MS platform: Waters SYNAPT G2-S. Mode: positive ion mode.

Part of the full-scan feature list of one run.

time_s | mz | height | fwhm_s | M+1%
317 | 287.098 | 8.7e2 | 53 | -
317 | 191.940 | 3.9e2 | 64 | -
317 | 398.252 | 3.7e2 | 20 | -
320 | 223.905 | 4.3e2 | 56 | -
325 | 229.121 | 3.4e3 | 15 | -
325 | 165.090 | 2.4e3 | 15 | -
325 | 175.075 | 2.2e3 | 20 | -
325 | 133.064 | 1.6e3 | 28 | -
325 | 189.091 | 1.3e3 | 15 | -
325 | 126.971 | 9.3e2 | 157 | -
325 | 261.130 | 3.7e2 | 36 | -
328 | 253.121 | 3.1e3 | 15 | -
328 | 416.189 | 2.7e3 | 12 | -
328 | 271.132 | 2.4e3 | 15 | -
328 | 210.054 | 2.1e3 | 15 | -
328 | 213.126 | 1.9e3 | 16 | -
328 | 359.080 | 1.7e3 | 12 | -
328 | 497.141 | 1.4e3 | 20 | -
328 | 225.127 | 1.4e3 | 24 | -
328 | 316.211 | 1.3e3 | 20 | -
328 | 318.054 | 1.2e3 | 16 | -
328 | 195.116 | 8.3e2 | 12 | -
328 | 243.138 | 6.2e2 | 12 | -
328 | 331.207 | 4.8e2 | 25 | -
328 | 124.955 | 2.9e2 | 43 | -
332 | 281.116 | 3.8e3 | 20 | 20
332 | 327.122 | 3.0e3 | 20 | 21
332 | 401.176 | 2.8e3 | 23 | -
332 | 199.111 | 2.3e3 | 20 | -
332 | 227.106 | 1.6e3 | 23 | -
332 | 237.126 | 9.7e2 | 24 | -
332 | 309.110 | 7.9e2 | 15 | -
332 | 131.950 | 5.3e2 | 89 | -
337 | 452.074 | 2.2e3 | 28 | -
337 | 407.128 | 1.9e3 | 28 | -
337 | 265.121 | 1.5e3 | 32 | -
337 | 116.951 | 3.3e2 | 60 | -
337 | 173.982 | 3.2e2 | 32 | -
340 | 345.187 | 3.8e3 | 20 | 23
340 | 371.166 | 1.7e3 | 25 | -
340 | 349.095 | 1.2e3 | 17 | -
340 | 141.983 | 4.4e2 | 76 | -
345 | 249.110 | 3.7e3 | 20 | -
348 | 512.106 | 3.0e3 | 17 | -
348 | 165.055 | 2.6e3 | 16 | -
348 | 335.147 | 2.6e3 | 12 | -
348 | 486.230 | 2.5e3 | 25 | -
348 | 367.171 | 2.2e3 | 20 | -
348 | 309.166 | 1.5e3 | 20 | -
348 | 149.059 | 1.4e3 | 32 | -
348 | 455.082 | 1.0e3 | 13 | -
348 | 289.141 | 1.0e3 | 21 | -
348 | 409.019 | 8.2e2 | 28 | -
353 | 425.139 | 2.6e3 | 29 | -
353 | 473.196 | 2.3e3 | 32 | -
353 | 243.101 | 1.7e3 | 20 | -
353 | 308.148 | 1.1e3 | 33 | -
357 | 287.124 | 3.0e3 | 24 | -
357 | 309.130 | 2.3e3 | 20 | -
357 | 283.151 | 1.9e3 | 24 | -
357 | 239.127 | 1.7e3 | 20 | -
357 | 165.127 | 8.6e2 | 24 | -
357 | 215.107 | 6.2e2 | 40 | -
365 | 427.155 | 3.6e3 | 20 | -
365 | 240.159 | 2.5e3 | 29 | -
365 | 114.066 | 2.3e3 | 87 | -
365 | 121.065 | 2.1e3 | 66 | -
365 | 377.193 | 2.1e3 | 46 | -
369 | 471.218 | 3.8e3 | 22 | -
369 | 221.116 | 2.5e3 | 25 | -
369 | 169.064 | 2.5e3 | 50 | -
369 | 161.095 | 2.3e3 | 29 | -
369 | 203.106 | 2.3e3 | 70 | -
369 | 139.054 | 2.2e3 | 45 | -
369 | 493.166 | 1.5e3 | 25 | -
369 | 236.167 | 1.3e3 | 41 | -
374 | 449.175 | 3.8e3 | 29 | -
374 | 141.069 | 3.5e3 | 38 | -
374 | 344.186 | 3.3e3 | 46 | -
374 | 219.137 | 3.2e3 | 54 | -
374 | 429.171 | 2.9e3 | 24 | -
374 | 239.162 | 2.7e3 | 72 | -
374 | 215.142 | 2.6e3 | 29 | -
374 | 499.213 | 2.4e3 | 25 | -
374 | 227.178 | 2.3e3 | 29 | -
374 | 383.201 | 2.3e3 | 46 | -
374 | 233.152 | 2.1e3 | 75 | -
374 | 177.163 | 2.0e3 | 58 | -
374 | 213.127 | 1.4e3 | 29 | -
377 | 187.111 | 3.8e3 | 42 | -
377 | 527.243 | 3.2e3 | 29 | -
377 | 192.080 | 3.1e3 | 36 | -
377 | 167.106 | 3.1e3 | 46 | -
377 | 217.121 | 3.0e3 | 46 | -
377 | 157.101 | 2.7e3 | 50 | -
377 | 397.145 | 2.5e3 | 29 | -
377 | 360.182 | 2.4e3 | 29 | -
377 | 171.116 | 2.3e3 | 67 | -
377 | 361.198 | 2.2e3 | 41 | -
377 | 497.194 | 1.7e3 | 42 | -
377 | 211.147 | 1.6e3 | 50 | -
377 | 325.198 | 1.6e3 | 29 | -
377 | 197.132 | 1.5e3 | 29 | -
377 | 209.131 | 1.5e3 | 21 | -
377 | 227.142 | 1.5e3 | 41 | -
382 | 151.111 | 3.3e3 | 38 | -
382 | 297.182 | 2.9e3 | 38 | -
382 | 249.184 | 2.7e3 | 53 | -
382 | 383.165 | 1.5e3 | 46 | -
382 | 100.957 | 8.5e2 | 66 | -
386 | 499.247 | 2.6e3 | 21 | -
386 | 305.172 | 2.5e3 | 67 | -
386 | 441.170 | 2.4e3 | 38 | -
386 | 325.161 | 2.3e3 | 24 | -
386 | 213.163 | 2.0e3 | 58 | -
386 | 249.147 | 1.9e3 | 34 | -
386 | 351.213 | 1.8e3 | 53 | -
386 | 345.203 | 1.4e3 | 50 | -
386 | 439.155 | 1.3e3 | 53 | -
389 | 237.111 | 3.8e3 | 29 | -
389 | 179.142 | 3.7e3 | 12 | -
389 | 277.215 | 3.7e3 | 38 | -
389 | 349.197 | 3.5e3 | 21 | -
389 | 335.182 | 3.3e3 | 29 | -
389 | 219.173 | 2.9e3 | 41 | -
389 | 577.330 | 2.7e3 | 29 | -
389 | 481.201 | 2.5e3 | 63 | -
389 | 249.110 | 2.5e3 | 29 | -
389 | 425.176 | 1.9e3 | 50 | -
389 | 409.181 | 1.9e3 | 38 | -
389 | 463.229 | 1.9e3 | 46 | -
389 | 395.203 | 1.9e3 | 46 | -
389 | 273.184 | 1.7e3 | 33 | -
389 | 363.177 | 1.7e3 | 70 | -
389 | 411.233 | 1.7e3 | 70 | -
389 | 241.194 | 1.7e3 | 38 | -
389 | 189.127 | 1.6e3 | 46 | -
389 | 229.157 | 1.3e3 | 92 | -
389 | 345.168 | 1.2e3 | 41 | -
394 | 118.065 | 3.9e3 | 58 | -
394 | 217.031 | 3.8e3 | 46 | -
394 | 247.168 | 3.6e3 | 38 | -
394 | 334.201 | 3.1e3 | 24 | -
394 | 389.118 | 2.6e3 | 21 | -
394 | 315.177 | 2.3e3 | 41 | -
394 | 309.166 | 2.2e3 | 58 | -
394 | 301.161 | 2.1e3 | 33 | -
394 | 163.111 | 2.1e3 | 53 | -
394 | 333.203 | 2.1e3 | 24 | -
394 | 275.199 | 2.0e3 | 46 | -
394 | 349.160 | 1.7e3 | 54 | -
394 | 316.156 | 1.6e3 | 21 | -
394 | 395.238 | 1.6e3 | 87 | -
394 | 435.233 | 1.4e3 | 72 | -
394 | 423.197 | 1.3e3 | 24 | -
394 | 133.064 | 1.3e3 | 70 | -
394 | 471.253 | 1.3e3 | 34 | -
394 | 413.211 | 1.3e3 | 17 | -
394 | 231.174 | 1.2e3 | 63 | -
394 | 291.194 | 9.0e2 | 71 | -
398 | 263.161 | 3.8e3 | 33 | -
398 | 323.182 | 3.3e3 | 58 | -
398 | 439.227 | 3.0e3 | 38 | -
398 | 553.257 | 2.4e3 | 38 | -
398 | 175.148 | 2.3e3 | 70 | -
398 | 179.106 | 2.2e3 | 33 | -
398 | 429.205 | 2.1e3 | 21 | -
398 | 199.148 | 2.1e3 | 75 | -
398 | 347.182 | 1.9e3 | 62 | -
398 | 251.162 | 1.7e3 | 79 | -
398 | 217.194 | 1.6e3 | 41 | -
398 | 215.179 | 1.6e3 | 72 | -
398 | 259.167 | 1.5e3 | 29 | -
398 | 231.210 | 1.4e3 | 58 | -
398 | 497.268 | 1.4e3 | 38 | -
398 | 483.253 | 1.4e3 | 21 | -
398 | 463.191 | 1.4e3 | 41 | -
398 | 229.194 | 1.3e3 | 29 | -
398 | 485.268 | 1.1e3 | 34 | -
398 | 263.199 | 1.1e3 | 50 | -
398 | 293.209 | 9.9e2 | 61 | -
403 | 337.160 | 3.6e3 | 33 | -
403 | 289.179 | 3.3e3 | 25 | -
403 | 307.187 | 3.0e3 | 29 | -
403 | 407.203 | 2.6e3 | 29 | -
403 | 193.121 | 2.5e3 | 33 | -
403 | 443.185 | 2.3e3 | 25 | -
403 | 467.186 | 1.9e3 | 41 | -
403 | 367.207 | 1.7e3 | 75 | -
403 | 261.183 | 1.6e3 | 45 | -
403 | 207.101 | 1.6e3 | 24 | -
403 | 401.211 | 1.6e3 | 50 | -
403 | 277.177 | 1.1e3 | 54 | -
406 | 384.272 | 3.7e3 | 65 | -
406 | 237.184 | 3.6e3 | 33 | -
406 | 319.188 | 3.3e3 | 17 | -
406 | 451.227 | 3.2e3 | 33 | -
406 | 393.222 | 2.3e3 | 67 | -
406 | 495.219 | 1.6e3 | 38 | -
411 | 183.118 | 3.8e3 | 21 | -
411 | 521.267 | 3.3e3 | 12 | -
411 | 309.203 | 3.2e3 | 21 | -
411 | 487.227 | 3.0e3 | 21 | -
411 | 427.228 | 2.9e3 | 46 | -
411 | 333.167 | 1.9e3 | 21 | -
411 | 509.232 | 1.9e3 | 50 | -
411 | 205.194 | 1.3e3 | 62 | -
411 | 307.151 | 1.2e3 | 34 | -
411 | 325.198 | 1.1e3 | 17 | -
411 | 191.142 | 1.0e3 | 91 | -
411 | 507.216 | 9.2e2 | 29 | -
411 | 337.197 | 9.2e2 | 17 | -
415 | 355.207 | 3.6e3 | 16 | -
415 | 537.261 | 2.2e3 | 33 | -
415 | 441.243 | 2.0e3 | 38 | -
415 | 561.336 | 1.9e3 | 38 | -
415 | 375.212 | 1.5e3 | 50 | -
415 | 335.219 | 1.2e3 | 34 | -
418 | 265.178 | 3.7e3 | 53 | -
418 | 204.072 | 1.4e3 | 38 | -
423 | 609.359 | 3.2e3 | 26 | -
423 | 479.222 | 2.3e3 | 25 | -
423 | 453.243 | 2.2e3 | 54 | 26
423 | 499.286 | 1.2e3 | 26 | -
423 | 409.254 | 1.0e3 | 37 | -
423 | 439.265 | 5.4e2 | 37 | -
427 | 163.148 | 3.4e3 | 17 | -
427 | 413.264 | 3.2e3 | 58 | 28
427 | 227.142 | 2.7e3 | 25 | -
427 | 260.094 | 1.4e3 | 17 | -
427 | 189.126 | 6.7e2 | 20 | -
432 | 191.179 | 3.6e3 | 17 | -
432 | 261.146 | 3.6e3 | 87 | -
432 | 467.222 | 3.1e3 | 46 | -
432 | 377.228 | 2.7e3 | 54 | -
432 | 419.238 | 2.2e3 | 46 | -
432 | 467.259 | 2.1e3 | 46 | -
432 | 172.975 | 2.0e3 | 54 | -
432 | 439.087 | 1.6e3 | 17 | -
432 | 219.100 | 9.3e2 | 37 | -
432 | 232.995 | 7.9e2 | 29 | -
435 | 361.094 | 3.5e3 | 20 | -
435 | 285.183 | 2.2e3 | 33 | -
435 | 469.274 | 1.7e3 | 29 | -
435 | 493.238 | 1.2e3 | 70 | -
435 | 251.101 | 1.1e3 | 29 | -
435 | 331.189 | 1.1e3 | 20 | -
435 | 491.258 | 9.3e2 | 36 | -
435 | 249.145 | 6.7e2 | 12 | -
435 | 181.071 | 5.0e2 | 146 | -
435 | 271.242 | 4.8e2 | 24 | -
440 | 469.237 | 3.5e3 | 34 | 21
440 | 495.252 | 2.1e3 | 32 | -
440 | 481.274 | 1.3e3 | 37 | -
440 | 479.258 | 1.2e3 | 41 | -
440 | 345.203 | 7.5e2 | 25 | -
440 | 239.088 | 4.4e2 | 72 | -
440 | 503.254 | 3.9e2 | 25 | -
444 | 165.090 | 3.5e3 | 17 | -
444 | 140.068 | 1.2e3 | 73 | -
444 | 117.959 | 6.2e2 | 56 | -
444 | 305.208 | 5.3e2 | 17 | -
444 | 247.166 | 5.2e2 | 52 | -
444 | 519.251 | 5.1e2 | 28 | -
444 | 495.291 | 4.5e2 | 40 | -
444 | 458.279 | 3.7e2 | 28 | -
447 | 419.201 | 1.4e3 | 15 | -
447 | 287.160 | 7.8e2 | 24 | -
447 | 407.202 | 7.7e2 | 20 | -
447 | 507.253 | 6.2e2 | 20 | -
447 | 144.991 | 5.4e2 | 33 | -
447 | 275.123 | 4.2e2 | 32 | -
447 | 505.275 | 3.4e2 | 25 | -
452 | 414.298 | 2.7e3 | 32 | -
452 | 277.141 | 1.9e3 | 16 | -
452 | 483.288 | 9.5e2 | 23 | -
452 | 405.223 | 9.1e2 | 28 | -
452 | 235.204 | 3.3e2 | 25 | -
455 | 493.273 | 2.2e3 | 20 | 40
455 | 463.230 | 1.8e3 | 13 | -
455 | 433.180 | 1.7e3 | 16 | -
455 | 233.151 | 4.3e2 | 28 | -
460 | 471.255 | 1.1e3 | 12 | -
460 | 423.232 | 3.8e2 | 24 | -
460 | 291.154 | 2.9e2 | 23 | -
460 | 403.131 | 2.4e2 | 16 | -
464 | 293.171 | 5.5e2 | 43 | -
464 | 497.305 | 4.4e2 | 35 | -
464 | 507.290 | 4.1e2 | 33 | -
464 | 230.249 | 4.0e2 | 20 | -
464 | 184.886 | 3.0e2 | 49 | -
464 | 365.155 | 2.2e2 | 33 | -
468 | 350.252 | 2.0e3 | 28 | -
468 | 431.198 | 6.4e2 | 15 | -
468 | 305.156 | 2.6e2 | 33 | -
468 | 433.214 | 2.2e2 | 36 | -
472 | 437.190 | 2.5e3 | 25 | -
472 | 443.199 | 1.9e3 | 20 | -
472 | 239.161 | 1.4e3 | 15 | -
472 | 259.166 | 9.5e2 | 20 | -
475 | 311.217 | 3.9e2 | 33 | -
475 | 285.129 | 1.9e2 | 36 | -
480 | 337.233 | 3.7e3 | 24 | -
480 | 119.086 | 2.1e3 | 16 | -
480 | 253.140 | 1.1e3 | 20 | -
480 | 457.215 | 7.6e2 | 16 | -
480 | 533.223 | 5.6e2 | 21 | -
480 | 303.192 | 4.7e2 | 23 | -
480 | 435.230 | 4.6e2 | 20 | -
480 | 445.214 | 4.4e2 | 28 | -
480 | 325.198 | 3.1e2 | 28 | -
483 | 307.187 | 2.4e3 | 24 | -
483 | 209.153 | 4.9e2 | 16 | -
483 | 100.510 | 4.6e2 | 105 | -
483 | 116.973 | 3.3e2 | 40 | -
483 | 207.106 | 2.9e2 | 36 | -
483 | 142.984 | 2.0e2 | 43 | -
488 | 139.988 | 3.1e3 | 121 | 9
488 | 175.133 | 1.1e3 | 21 | -
488 | 255.210 | 9.8e2 | 21 | -
488 | 421.121 | 2.4e2 | 31 | -
488 | 101.964 | 2.3e2 | 81 | -
488 | 178.123 | 2.2e2 | 33 | -
488 | 138.980 | 2.0e2 | 21 | -
492 | 241.176 | 2.2e3 | 28 | -
492 | 100.957 | 1.9e3 | 133 | -
492 | 295.226 | 4.8e2 | 12 | -
492 | 268.299 | 2.9e2 | 31 | -
492 | 250.179 | 2.1e2 | 31 | -
492 | 195.086 | 1.8e2 | 51 | -
496 | 271.187 | 1.4e3 | 31 | -
496 | 117.959 | 6.2e2 | 61 | -
496 | 143.980 | 3.4e2 | 28 | -
496 | 385.174 | 3.0e2 | 31 | -
496 | 311.126 | 2.9e2 | 43 | -
500 | 115.964 | 1.7e3 | 130 | -
500 | 436.343 | 8.3e2 | 20 | -
500 | 286.308 | 8.1e2 | 33 | -
500 | 200.200 | 4.6e2 | 23 | -
500 | 273.093 | 3.9e2 | 72 | -
503 | 165.991 | 4.4e2 | 92 | -
503 | 140.995 | 3.9e2 | 36 | -
503 | 125.107 | 3.5e2 | 24 | -
503 | 297.240 | 3.5e2 | 40 | -
503 | 280.095 | 3.0e2 | 48 | -
508 | 289.152 | 3.5e3 | 20 | -
508 | 141.983 | 1.5e3 | 125 | -
508 | 263.197 | 1.2e3 | 20 | -
508 | 102.954 | 4.0e2 | 48 | -
508 | 441.295 | 2.6e2 | 59 | -
508 | 231.121 | 2.5e2 | 36 | -
508 | 226.157 | 2.0e2 | 24 | -
508 | 120.080 | 1.5e2 | 28 | -
511 | 124.964 | 1.5e3 | 72 | -
511 | 143.959 | 4.6e2 | 52 | -
511 | 218.108 | 3.3e2 | 33 | -
511 | 146.980 | 2.8e2 | 23 | -
511 | 134.068 | 2.7e2 | 40 | -
511 | 122.096 | 1.9e2 | 24 | -
511 | 137.107 | 1.9e2 | 36 | -
516 | 335.218 | 2.3e3 | 20 | -
516 | 163.075 | 5.4e2 | 28 | -
516 | 331.207 | 4.7e2 | 23 | -
519 | 395.238 | 1.5e3 | 16 | -
519 | 383.309 | 5.2e2 | 25 | -
524 | 746.963 | 2.9e3 | 12 | -
524 | 507.294 | 2.5e3 | 20 | -
524 | 277.213 | 2.1e3 | 15 | -
524 | 579.350 | 1.2e3 | 16 | -
524 | 555.322 | 9.5e2 | 20 | -
524 | 126.959 | 4.8e2 | 108 | -
524 | 361.230 | 2.8e2 | 44 | -
524 | 133.974 | 2.1e2 | 43 | -
528 | 727.429 | 3.6e3 | 12 | -
528 | 149.023 | 2.5e3 | 16 | -
528 | 125.091 | 3.1e2 | 20 | -
528 | 317.207 | 2.9e2 | 48 | -
528 | 279.192 | 2.7e2 | 100 | -
531 | 617.365 | 2.9e3 | 12 | -
531 | 235.204 | 3.5e2 | 61 | -
536 | 508.382 | 5.8e2 | 36 | -
539 | 291.228 | 1.7e3 | 21 | -
539 | 345.238 | 9.3e2 | 20 | -
539 | 156.042 | 6.4e2 | 116 | -
539 | 343.221 | 5.8e2 | 53 | -
539 | 321.238 | 5.6e2 | 32 | -
539 | 349.234 | 4.4e2 | 32 | -
544 | 350.264 | 3.7e3 | 17 | -
544 | 327.098 | 1.4e3 | 24 | -
544 | 551.351 | 9.5e2 | 17 | -
544 | 174.090 | 2.7e2 | 48 | -
548 | 363.249 | 3.1e3 | 25 | -
548 | 550.428 | 1.3e3 | 21 | -
548 | 399.212 | 1.0e3 | 15 | -
548 | 289.153 | 4.9e2 | 152 | -
548 | 216.125 | 2.0e2 | 24 | -
552 | 309.205 | 5.6e2 | 69 | -
552 | 350.250 | 4.3e2 | 36 | -
552 | 307.223 | 3.7e2 | 20 | -
552 | 104.070 | 3.2e2 | 264 | -
